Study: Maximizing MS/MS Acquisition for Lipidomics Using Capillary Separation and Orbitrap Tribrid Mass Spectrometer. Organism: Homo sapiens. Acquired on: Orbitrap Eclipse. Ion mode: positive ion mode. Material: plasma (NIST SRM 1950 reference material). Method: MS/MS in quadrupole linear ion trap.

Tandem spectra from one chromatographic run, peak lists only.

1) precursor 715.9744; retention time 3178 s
356.8771:25 384.6910:98 399.7080:52 400.7951:27 425.8441:19 426.7271:88 427.1030:32 441.6951:43 468.8030:76 483.7261:44 510.9611:100 511.7820:19 514.8180:59 521.8821:44 542.8650:56 564.7750:21 578.7570:38 606.1160:39

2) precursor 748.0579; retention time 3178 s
74.0780:32 140.0491:25 287.3410:26 356.8910:34 364.2851:45 429.2990:64 431.4820:36 473.7780:25 483.7061:25 499.8870:42 515.9711:100 542.8630:77 570.2760:35 624.5961:52 648.9150:28 666.3390:39 688.2541:43 704.4930:26

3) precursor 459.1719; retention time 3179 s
72.9731:21 91.0410:38 148.9521:82 158.9660:22 166.9801:89 168.0500:55 221.1090:79 222.0821:35 225.0070:100 225.9841:69 239.0900:98 240.0020:98 281.9751:18 295.1780:23 296.0310:51 299.1180:62 299.8020:35 300.1901:49

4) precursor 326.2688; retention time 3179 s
56.9851:11 58.9210:36 69.0131:4 84.9900:6 89.0530:9 91.9001:2 97.0440:3 120.9771:5 175.0781:3 182.9641:10 225.8041:3 241.9700:100 283.7640:3 284.1950:6

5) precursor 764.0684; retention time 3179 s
88.1100:100 103.1251:55 126.8650:26 205.2220:20 282.3210:21 284.8630:22 299.2120:32 452.7591:34 455.7250:19 463.0271:28 483.6880:17 526.1501:29 540.1921:25 568.2020:18 595.1620:26 621.9180:36 685.6670:17 722.8610:18

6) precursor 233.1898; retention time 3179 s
56.9281:100 58.9610:74 93.1110:32 95.0450:54 107.0770:42 117.0741:28 121.0550:27 123.0111:33 135.0551:27 149.1080:43 159.0551:57 162.9830:41 172.9410:46 177.1180:73 186.9850:43 191.1420:32 204.8930:43 217.0011:31

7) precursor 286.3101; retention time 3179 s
54.9600:15 56.9431:100 70.0720:19 71.0131:32 84.9590:35 95.9661:16 97.1170:16 99.0831:16 102.0320:17 124.9830:39 142.9920:37 195.1090:15 197.9730:24 215.7691:15 241.0330:20 244.1680:45 268.0720:32 269.9281:40

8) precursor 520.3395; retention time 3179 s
74.0431:3 84.9300:3 88.9651:3 102.1011:100 103.9050:3 149.8091:2 167.0840:6 184.0101:31 199.2351:3 264.1891:4 275.3350:4 300.0590:14 345.8550:3 383.3800:3 415.9690:4 461.2231:2 502.1260:11 503.5261:3

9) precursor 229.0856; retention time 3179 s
54.8991:6 56.9990:3 68.9830:14 72.9950:3 83.0571:3 88.0280:5 95.0220:3 100.0561:100 101.1140:2 108.0260:3 114.0650:13 114.9940:7 142.0571:2 150.9720:3

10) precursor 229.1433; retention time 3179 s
55.0230:11 56.9420:4 68.9720:22 71.0961:2 72.9780:3 83.0310:7 88.0181:8 97.1170:2 100.0800:100 101.0950:3 104.9520:5 108.0581:5 114.0660:17 114.9941:11 123.0260:3 142.0450:5 151.0350:10 173.0900:4

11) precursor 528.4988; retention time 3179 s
59.9680:5 85.0650:4 86.0571:6 87.9291:7 88.8881:4 103.0431:99 125.0840:3 183.0820:3 184.0551:100 258.0301:3 310.0970:4 400.1280:5 414.7430:3 442.0410:3 445.6980:4 486.9541:3 511.4160:34 520.4600:9

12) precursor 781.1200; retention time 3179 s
88.0400:100 184.0291:24 383.6660:7 389.3190:8 404.6750:7 425.7600:9 439.8170:7 467.5140:8 482.7931:11 509.8531:26 525.0081:18 551.7310:32 552.0950:41 552.4560:8 555.9451:8 584.0511:16 598.9210:9 722.4880:19
